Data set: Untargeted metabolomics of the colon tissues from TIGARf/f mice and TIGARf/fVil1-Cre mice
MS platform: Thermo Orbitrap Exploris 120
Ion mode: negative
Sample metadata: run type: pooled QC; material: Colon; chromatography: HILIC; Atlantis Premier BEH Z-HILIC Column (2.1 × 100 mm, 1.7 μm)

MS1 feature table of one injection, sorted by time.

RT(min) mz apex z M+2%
5.29 282.038 4.1e6 1 -
5.29 73.567 1.2e6 - -
5.29 315.022 9.0e5 - -
5.29 159.030 5.9e5 - -
5.29 246.992 1.6e6 - -
5.29 103.004 1.5e6 - -
5.29 993.656 1.3e6 2 -
5.29 231.099 9.4e5 - -
5.29 847.110 4.9e5 - -
5.29 213.017 4.2e5 - -
5.30 809.155 4.3e6 1 11
5.30 96.970 1.4e6 - -
5.30 272.045 1.4e6 - -
5.30 687.107 1.1e6 1 -
5.30 171.006 4.8e5 - -
5.30 424.090 4.1e5 - -
5.30 253.050 2.8e6 - -
5.30 831.137 2.0e6 - -
5.30 204.051 1.0e6 - -
5.30 272.054 8.6e5 - -
5.30 84.045 5.2e5 - -
5.30 679.322 5.0e5 - -
5.30 650.215 4.9e5 - -
5.31 203.087 3.5e6 - -
5.31 201.071 1.9e6 1 -
5.31 331.055 9.0e5 - -
5.31 335.003 7.0e5 - -
5.31 350.016 6.9e5 - -
5.31 261.073 2.5e6 1 -
5.31 432.576 2.0e6 - -
5.31 866.160 6.8e5 1 -
5.31 129.032 4.8e5 - -
5.31 606.919 4.2e5 - -
5.31 403.555 3.2e6 - -
5.31 808.118 2.1e6 1 -
5.31 442.073 1.7e6 - -
5.31 241.012 1.2e6 - -
5.31 306.029 8.4e5 - -
5.31 337.063 6.9e5 - -
5.31 331.046 4.4e5 - -
